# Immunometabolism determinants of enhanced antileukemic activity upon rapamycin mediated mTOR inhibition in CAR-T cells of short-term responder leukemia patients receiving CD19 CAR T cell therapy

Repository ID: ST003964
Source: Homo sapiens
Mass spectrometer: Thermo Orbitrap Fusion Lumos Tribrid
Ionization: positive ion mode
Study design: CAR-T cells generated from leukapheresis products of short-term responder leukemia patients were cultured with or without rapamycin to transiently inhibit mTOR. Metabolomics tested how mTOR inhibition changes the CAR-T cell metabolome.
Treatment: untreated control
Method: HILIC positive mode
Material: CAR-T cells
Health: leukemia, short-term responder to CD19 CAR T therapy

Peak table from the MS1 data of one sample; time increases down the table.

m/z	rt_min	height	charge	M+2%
344.9845	10.65	8.9e5	-	-
118.1226	10.66	1.2e6	-	-
81.0447	10.66	5.0e5	-	-
162.0138	10.66	4.1e5	-	-
326.0199	10.66	2.4e5	-	-
216.0996	10.66	2.3e5	-	-
179.0353	10.67	1.2e6	-	-
217.1047	10.67	7.6e5	-	-
420.0231	10.67	6.1e5	-	-
181.0335	10.67	5.5e5	-	-
436.0166	10.67	3.0e5	-	-
261.1310	10.67	2.1e5	-	-
311.0007	10.67	1.7e5	-	-
222.0051	10.67	1.3e5	-	-
338.0200	10.68	1.6e6	1	-
249.0260	10.68	1.0e6	1	-
74.0964	10.68	9.1e5	-	-
437.0230	10.68	8.7e5	-	-
106.0861	10.68	6.1e5	-	-
336.0015	10.68	4.2e5	-	-
519.0256	10.68	3.9e5	1	-
299.9982	10.68	2.4e5	-	-
504.0351	10.68	1.9e5	-	-
278.0161	10.68	1.7e5	-	-
340.0292	10.69	1.3e6	1	-
131.1179	10.69	9.7e5	1	-
665.0690	10.69	4.1e5	1	-
204.9788	10.69	2.1e5	-	-
195.9957	10.69	1.5e5	-	-
477.0718	10.70	9.5e5	1	-
166.0167	10.70	6.1e5	-	-
310.0505	10.70	3.8e5	-	-
118.0862	10.70	3.4e5	-	-
484.0627	10.70	2.3e5	-	-
628.0960	10.70	1.6e5	-	-
476.0641	10.70	1.4e5	-	-
325.0384	10.71	1.1e6	1	-
106.0862	10.71	7.1e5	-	-
506.0445	10.71	4.8e5	1	-
162.9978	10.71	4.4e5	-	-
332.0324	10.71	4.4e5	-	-
329.0135	10.71	3.4e5	-	-
182.9969	10.71	3.1e5	-	-
303.0566	10.71	3.0e5	-	-
491.0536	10.71	2.9e5	-	-
314.0199	10.71	2.6e5	-	-
349.0125	10.71	2.6e5	-	-
307.0316	10.71	2.2e5	-	-
370.9943	10.71	2.0e5	-	-
184.9799	10.71	1.9e5	-	-
469.0714	10.71	1.7e5	-	-
122.0812	10.71	1.5e5	-	-
635.0868	10.71	1.5e5	-	-
241.1548	10.71	1.5e5	-	-
125.1073	10.72	5.6e5	-	-
81.0447	10.72	4.7e5	-	-
124.0869	10.72	3.4e5	-	-
462.0808	10.72	2.0e5	-	-
173.1285	10.72	1.9e5	-	-
327.0308	10.72	1.8e5	-	-
139.1230	10.72	1.7e5	-	-
672.0598	10.72	1.7e5	-	-
687.0507	10.73	4.5e5	-	-
116.0706	10.73	3.3e5	-	-
286.9819	10.73	2.0e5	-	-
152.0474	10.73	1.5e5	-	-
495.0284	10.73	1.5e5	-	-
86.0964	10.74	2.7e5	-	-
519.0257	10.75	3.2e5	-	-
273.9825	10.75	2.3e5	-	-
436.0169	10.75	1.6e5	-	-
412.9792	10.75	1.4e5	-	-
121.9662	10.75	1.3e5	-	-
228.9975	10.76	2.1e5	-	-
451.0645	10.76	1.8e5	-	-
241.0854	10.77	1.6e6	1	4
263.0674	10.77	7.5e5	-	-
285.0493	10.77	6.6e5	-	-
517.0158	10.77	5.1e5	-	-
186.9876	10.77	2.7e5	-	-
246.9636	10.77	2.1e5	-	-
311.0006	10.77	1.9e5	-	-
599.0194	10.77	1.4e5	-	-
328.9665	10.77	1.4e5	-	-
254.9829	10.78	5.7e5	-	-
162.0087	10.78	2.1e5	-	-
145.9855	10.78	1.6e5	-	-
367.0522	10.78	1.6e5	-	-
597.0105	10.79	3.3e5	1	-
374.9627	10.79	2.9e5	-	-
448.9782	10.79	1.3e5	-	-
515.0073	10.80	1.6e6	1	-
83.0604	10.80	1.4e6	1	-
74.0964	10.80	1.1e6	1	-
262.9817	10.80	9.0e5	-	-
344.9846	10.80	8.3e5	1	-
284.9726	10.80	8.2e5	-	-
128.9535	10.80	7.2e5	-	-
102.1277	10.80	6.2e5	-	-
292.9599	10.80	4.7e5	-	-
226.9880	10.80	4.4e5	-	-
244.9541	10.80	4.0e5	-	-
366.9753	10.80	2.7e5	-	-
104.9963	10.80	2.6e5	-	-
334.1067	10.80	2.3e5	-	-
104.9881	10.80	1.9e5	-	-
556.9953	10.80	1.8e5	-	-
164.9300	10.80	1.8e5	-	-
271.9730	10.80	1.7e5	-	-
107.9668	10.80	1.5e5	-	-
179.0354	10.81	1.6e6	1	43
426.9877	10.81	3.5e5	1	-
80.9478	10.81	1.8e5	-	-
508.9904	10.81	1.6e5	-	-
246.9511	10.81	1.5e5	-	-
362.9572	10.81	1.5e5	-	-
408.9601	10.81	1.4e5	-	-
180.9785	10.82	3.9e5	-	-
104.9969	10.82	2.2e5	-	-
383.0372	10.83	7.2e5	1	-
465.0402	10.83	3.1e5	-	-
333.0386	10.84	1.7e6	1	-
355.0203	10.84	1.3e6	-	-
311.0567	10.84	9.7e5	-	-
529.0800	10.84	5.9e5	-	-
521.0355	10.84	2.6e5	-	-
499.0537	10.84	2.3e5	-	-
478.0742	10.84	1.3e5	-	-
194.1176	10.85	1.4e6	-	-
559.1062	10.85	8.4e5	-	-
551.0621	10.85	5.3e5	-	-
537.1245	10.85	5.1e5	-	-
312.0602	10.85	4.6e5	-	-
507.0980	10.85	3.2e5	-	-
319.1010	10.85	3.2e5	-	-
362.0606	10.85	2.1e5	-	-
340.0787	10.85	2.0e5	-	-
721.5061	10.85	1.4e5	-	-
379.0389	10.85	1.3e5	-	-
581.0885	10.86	6.3e5	-	-
515.1425	10.86	2.8e5	-	-
755.1479	10.86	1.8e5	-	-
486.1198	10.86	1.5e5	-	-
663.4532	10.86	1.4e5	-	-
251.9698	10.86	1.3e5	-	-
268.0963	10.87	1.7e6	1	4
196.0460	10.87	1.6e6	-	-
290.0784	10.87	1.2e6	1	6
348.1239	10.87	8.4e5	-	-
545.1690	10.87	7.7e5	-	-
106.0862	10.87	6.6e5	-	-
213.0232	10.87	5.8e5	-	-
175.0674	10.87	4.3e5	-	-
523.1869	10.87	3.5e5	-	-
199.0534	10.87	2.8e5	-	-
414.0699	10.87	2.1e5	-	-
365.0916	10.87	2.1e5	-	-
282.0269	10.87	1.9e5	-	-
429.0677	10.87	1.9e5	-	-
246.0521	10.87	1.9e5	-	-
777.1295	10.87	1.8e5	-	-
351.1313	10.87	1.6e5	-	-
409.0653	10.87	1.4e5	-	-
241.1548	10.87	1.4e5	-	-
288.2535	10.87	1.4e5	-	-
232.0590	10.87	1.3e5	-	-
118.1226	10.88	1.3e6	-	-
589.1329	10.88	8.7e5	-	-
370.1058	10.88	7.4e5	-	-
567.1507	10.88	6.6e5	-	-
611.1146	10.88	4.8e5	-	-
218.0280	10.88	3.8e5	-	-
392.0879	10.88	3.8e5	-	-
80.1310	10.88	3.7e5	-	-
224.0701	10.88	3.4e5	-	-
279.0523	10.88	2.8e5	-	-
235.0054	10.88	2.1e5	-	-
359.0398	10.88	1.9e5	-	-
317.0082	10.88	1.7e5	-	-
343.1101	10.88	1.6e5	-	-
273.0354	10.88	1.5e5	-	-
366.0084	10.88	1.4e5	-	-
276.9897	10.88	1.3e5	-	-
74.0964	10.89	1.1e6	-	-
125.1073	10.89	5.5e5	-	-
162.9978	10.89	3.0e5	-	-
337.0579	10.89	1.6e5	-	-
479.1116	10.90	1.3e6	-	-
257.0547	10.90	2.6e5	-	-
200.9966	10.90	1.6e5	-	-
266.0805	10.90	1.5e5	-	-
543.1502	10.91	1.6e6	-	-
359.1246	10.91	2.3e5	-	-
365.0728	10.92	1.2e6	-	-
104.0706	10.92	2.6e5	-	-
165.0509	10.92	2.1e5	-	-
759.2665	10.93	1.7e6	1	-
131.1177	10.93	1.3e6	-	-
126.1365	10.93	8.1e5	-	-
299.0438	10.93	3.7e5	-	-
148.0428	10.93	2.9e5	-	-
259.0724	10.93	8.9e5	-	-
102.1277	10.93	8.4e5	-	-
618.7374	10.93	6.8e5	-	-
129.1022	10.95	8.4e5	-	-
157.1336	10.95	5.1e5	-	-
152.0372	10.95	8.5e5	-	-
737.7869	10.95	8.0e5	-	-
475.1892	10.95	7.2e5	-	-
238.5990	10.95	6.3e5	-	-
195.0797	10.95	5.4e5	-	-
127.0867	10.95	4.0e5	-	-
99.0905	10.95	3.9e5	-	-
106.2690	10.95	3.5e5	-	-
241.0871	10.95	3.0e5	-	-
225.0904	10.95	2.8e5	-	-
261.0717	10.96	1.5e6	-	-
221.0955	10.96	8.8e5	-	-
241.0959	10.96	8.6e5	-	-
451.1891	10.96	8.2e5	-	-
369.2166	10.96	8.1e5	-	-
302.1147	10.96	6.9e5	-	-
243.1302	10.96	5.6e5	-	-
497.1714	10.96	5.3e5	-	-
81.9205	10.96	4.5e5	-	-
119.3005	10.96	3.2e5	-	-
269.0808	10.96	2.8e5	-	-
242.0986	10.96	2.5e5	-	-
618.2359	10.97	1.2e6	1	-
515.1597	10.97	1.1e6	-	-
178.2868	10.97	9.5e5	-	-
235.1817	10.97	4.7e5	-	-
97.0760	10.97	3.2e5	-	-
81.0447	10.98	6.4e5	-	-
711.2689	10.98	5.4e5	-	-
629.2275	10.98	3.6e5	-	-
95.0604	10.98	3.1e5	-	-
342.1692	10.98	3.0e5	-	-
115.0866	10.98	2.6e5	-	-
473.1714	10.99	1.5e6	-	-
235.0734	11.00	1.3e6	-	-
173.0785	11.00	2.6e5	-	-
104.0706	11.01	4.8e5	-	-
781.2481	11.01	4.6e5	-	-
523.1657	11.01	1.9e5	-	-
118.0863	11.02	4.3e5	-	-
299.0441	11.02	3.2e5	-	-
803.2307	11.02	2.2e5	-	-
359.1241	11.02	1.8e5	-	-
365.0728	11.03	1.7e6	1	-
543.1503	11.03	1.2e6	1	10
265.1773	11.03	1.7e5	-	-
447.0758	11.04	5.9e5	1	12
202.2165	11.04	2.0e5	-	-
126.0220	11.04	1.3e5	-	-
274.0833	11.05	1.0e6	1	-
257.0546	11.05	3.3e5	-	-
423.0316	11.05	1.4e5	-	-
344.9845	11.06	4.6e5	-	-
296.0654	11.06	4.3e5	-	-
433.0045	11.06	3.1e5	-	-
341.0284	11.06	2.6e5	-	-
202.9693	11.06	2.0e5	-	-
323.0624	11.06	1.8e5	-	-
368.0472	11.06	1.5e5	-	-
197.0591	11.07	3.8e5	-	-
261.1310	11.07	2.0e5	-	-
426.9877	11.07	1.7e5	-	-
167.0229	11.07	1.6e5	-	-
387.0548	11.07	1.4e5	-	-
351.0014	11.08	8.3e5	-	-
262.9816	11.08	7.5e5	-	-
219.0312	11.08	2.9e5	-	-
140.1046	11.08	1.7e5	-	-
254.9830	11.08	1.4e5	-	-
301.0344	11.08	1.4e5	-	-
284.9725	11.09	2.1e5	-	-
241.0231	11.09	1.9e5	-	-
219.0411	11.09	1.6e5	-	-
125.1073	11.10	5.8e5	-	-
118.1227	11.11	1.6e6	1	-
102.1277	11.11	5.8e5	-	-
118.0862	11.11	2.4e5	-	-
128.9535	11.12	5.0e5	-	-
189.0049	11.12	1.6e5	-	-
208.0751	11.14	6.7e5	1	-
131.1179	11.14	2.9e5	-	-
230.0571	11.14	2.8e5	-	-
167.0896	11.14	1.4e5	-	-
181.0335	11.15	8.1e5	-	-
124.0869	11.15	4.4e5	-	-
130.1590	11.15	3.9e5	-	-
252.0390	11.15	2.0e5	-	-
122.0964	11.15	1.9e5	-	-
156.1020	11.15	1.4e5	-	-
264.0972	11.16	8.5e5	1	-
102.1277	11.16	6.2e5	-	-
244.9541	11.16	2.0e5	-	-
86.0964	11.18	2.8e5	-	-
247.0041	11.18	1.4e5	-	-
128.9535	11.19	4.8e5	-	-
179.0353	11.20	1.6e6	-	-
162.0087	11.20	2.9e5	-	-
106.0862	11.21	4.9e5	-	-
226.9880	11.21	2.2e5	-	-
87.0916	11.21	1.9e5	-	-
146.9804	11.22	1.4e6	1	-
125.1073	11.22	6.0e5	-	-
107.9668	11.22	1.6e5	-	-
128.9535	11.23	5.2e5	-	-
124.0869	11.24	4.8e5	-	-
130.1591	11.25	3.6e5	-	-
92.0369	11.25	2.0e5	-	-
242.9728	11.26	1.6e5	-	-
184.0945	11.28	8.9e5	1	-
222.0908	11.28	3.1e5	1	-
244.0727	11.28	1.6e5	-	-
102.1277	11.29	6.7e5	-	-
134.0188	11.29	3.0e5	-	-
90.0549	11.29	2.2e5	-	-
258.0438	11.33	3.3e5	-	-
427.1314	11.33	1.4e5	-	-
176.0407	11.34	1.7e6	1	-
136.0481	11.34	1.0e6	-	-
90.0550	11.34	3.5e5	-	-
329.0920	11.34	2.7e5	-	-
307.1103	11.34	2.1e5	-	-
133.0738	11.34	1.9e5	-	-
114.0662	11.34	1.4e5	-	-
146.0924	11.35	6.6e5	-	-
132.0656	11.36	3.2e5	-	-
264.0972	11.37	1.1e6	1	-
114.1026	11.38	3.8e5	-	-
102.1277	11.39	6.6e5	-	-
80.9479	11.39	2.1e5	-	-
81.0447	11.40	5.0e5	-	-
663.4531	11.41	1.5e5	-	-
213.0281	11.43	2.3e5	-	-
225.2075	11.44	8.8e5	1	-
124.0869	11.44	5.2e5	-	-
169.0641	11.44	4.4e5	-	-
321.0468	11.44	3.4e5	-	-
139.1230	11.44	2.2e5	-	-
191.0461	11.44	2.2e5	-	-
455.0979	11.44	1.7e5	-	-
152.0377	11.44	1.5e5	-	-
411.1343	11.45	2.9e5	1	-
433.1160	11.45	2.3e5	-	-
297.0026	11.45	1.4e5	-	-
132.0768	11.46	4.6e5	-	-
86.0964	11.46	2.3e5	-	-
253.1330	11.46	2.0e5	-	-
126.1365	11.47	3.1e5	-	-
106.0863	11.50	5.9e5	-	-
81.0447	11.50	4.8e5	-	-
302.9397	11.51	2.8e5	-	-
74.0964	11.52	1.4e6	-	-
125.1074	11.53	6.4e5	-	-
104.0706	11.53	4.0e5	-	-
129.0658	11.54	4.4e5	-	-
86.0600	11.54	1.8e5	-	-
160.1332	11.56	8.1e5	1	-
87.0441	11.56	2.0e5	-	-
164.0294	11.56	1.6e5	-	-
83.0604	11.57	1.4e6	1	-
124.0869	11.57	4.9e5	-	-
81.0447	11.57	4.8e5	-	-
86.0601	11.57	1.8e5	-	-
134.0189	11.58	8.2e5	-	-
216.0220	11.58	2.4e5	-	-
245.0486	11.58	1.4e5	-	-
72.0444	11.59	1.7e5	-	-
120.0655	11.59	1.6e5	-	-
146.9804	11.60	1.3e6	-	-
118.0863	11.60	6.7e5	1	-
247.0578	11.61	1.4e6	1	-
83.0604	11.61	1.3e6	-	-
291.0218	11.61	8.6e5	1	-
269.0398	11.61	8.5e5	1	-
391.0579	11.62	1.3e6	1	9
120.0032	11.62	6.9e5	-	-
148.0427	11.62	6.2e5	-	-
413.0399	11.62	3.1e5	1	-
98.9842	11.62	2.1e5	-	-
101.0597	11.62	1.8e5	-	-
130.1590	11.63	3.6e5	-	-
100.0757	11.63	1.8e5	-	-
81.0447	11.64	5.1e5	-	-
124.0869	11.65	5.1e5	-	-
120.0032	11.66	9.9e5	1	-
284.0095	11.66	2.0e5	-	-
202.0063	11.67	2.0e5	-	-
213.9621	11.67	1.5e5	-	-
191.9802	11.67	1.4e5	-	-
130.1591	11.68	3.7e5	-	-
147.1209	11.68	2.3e5	-	-
83.0604	11.70	1.3e6	-	-
255.1010	11.70	9.7e5	1	4
102.1277	11.70	6.8e5	-	-
277.0829	11.70	5.5e5	1	-
